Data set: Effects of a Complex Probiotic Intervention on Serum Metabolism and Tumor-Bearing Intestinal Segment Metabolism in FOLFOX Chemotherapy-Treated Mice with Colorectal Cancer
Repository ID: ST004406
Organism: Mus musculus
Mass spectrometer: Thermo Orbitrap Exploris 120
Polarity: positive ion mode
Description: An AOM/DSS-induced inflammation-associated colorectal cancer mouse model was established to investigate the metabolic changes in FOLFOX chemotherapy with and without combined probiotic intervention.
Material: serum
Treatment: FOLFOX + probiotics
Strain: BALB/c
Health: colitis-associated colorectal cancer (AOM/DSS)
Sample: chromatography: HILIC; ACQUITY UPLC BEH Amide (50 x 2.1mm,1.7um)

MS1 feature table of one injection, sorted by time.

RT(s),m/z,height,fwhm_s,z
125,695.425,9.6e4,5,-
125,125.107,8.6e4,31,-
126,538.350,7.1e5,5,1
126,118.032,6.8e5,18,-
126,114.066,6.1e5,34,-
126,440.278,3.3e5,3,-
126,116.071,2.6e5,34,-
126,130.159,2.2e5,32,-
126,552.403,2.1e5,3,-
126,493.378,1.8e5,3,-
126,132.077,1.4e5,20,-
126,137.107,1.2e5,31,-
126,161.071,1.2e5,14,-
126,187.071,9.2e4,30,-
126,195.123,6.8e4,30,-
127,108.056,2.5e6,6,-
127,560.335,2.3e6,3,1
127,583.255,5.8e5,6,-
127,537.337,3.0e5,5,-
127,491.361,2.5e5,3,-
127,230.248,1.6e5,18,-
127,392.021,9.7e4,5,-
127,686.202,7.8e4,24,-
127,159.028,6.6e4,6,-
127,106.032,6.4e4,22,-
127,144.102,6.1e4,4,-
127,534.319,2.2e6,3,1
127,125.071,2.1e6,32,-
127,122.071,9.5e5,29,1
127,439.364,5.1e5,3,-
127,276.098,3.6e5,2,-
127,135.092,3.2e5,12,-
127,716.436,3.2e5,10,2
127,177.066,2.3e5,31,-
127,130.065,1.9e5,20,-
127,115.050,1.2e5,21,-
127,106.040,1.1e5,25,-
127,356.243,9.9e4,3,-
127,244.191,6.0e4,17,-
127,186.067,5.5e4,27,-
128,524.277,9.3e5,3,1
128,286.201,5.3e5,5,1
128,258.108,5.0e5,3,-
128,126.066,3.8e5,5,-
128,512.371,2.8e5,3,-
128,542.288,2.7e5,3,-
128,144.066,2.4e5,4,-
128,180.066,2.3e5,3,-
128,99.055,2.1e5,32,-
128,158.129,2.1e5,34,-
128,776.579,2.0e5,3,-
128,296.064,1.7e5,3,-
128,748.549,1.7e5,3,-
128,273.181,1.5e5,3,-
128,202.107,1.3e5,3,-
128,95.060,9.9e4,29,-
128,121.065,8.3e4,3,-
128,515.289,8.3e4,7,-
128,854.589,7.6e4,4,-
128,452.395,6.6e4,16,-
128,260.212,6.6e4,14,-
128,402.098,6.6e4,7,-
128,88.051,6.2e4,29,-
128,109.040,5.4e4,27,-
129,1005.040,4.9e5,3,-
129,562.349,3.4e5,3,-
129,84.044,3.3e5,32,-
129,578.322,3.0e5,3,-
129,510.319,2.9e5,3,-
129,437.349,2.1e5,3,-
129,113.046,1.1e5,30,-
129,88.022,1.1e5,31,-
129,145.076,8.5e4,25,-
129,206.117,7.6e4,3,-
129,146.060,6.6e4,13,-
129,328.321,5.6e4,35,-
129,198.062,9.9e5,3,-
129,172.083,4.8e5,4,-
129,500.277,4.4e5,3,-
129,382.259,3.8e5,3,-
129,738.448,2.1e5,12,2
129,216.123,1.9e5,4,-
129,162.066,1.4e5,17,-
129,179.082,1.4e5,19,-
129,600.330,1.2e5,8,-
129,454.315,7.2e4,3,-
129,238.105,6.9e4,6,-
130,273.048,3.9e5,4,-
130,274.201,2.7e5,4,-
130,257.074,1.8e5,4,-
130,101.107,1.1e5,13,-
131,360.275,3.1e6,3,1
131,486.379,1.1e6,3,1
131,426.285,2.3e5,4,-
131,852.575,1.9e5,3,-
131,284.186,8.8e4,4,-
131,112.896,5.0e4,23,-
131,358.259,2.5e6,3,1
131,609.364,1.6e6,3,1
131,299.070,1.4e6,3,-
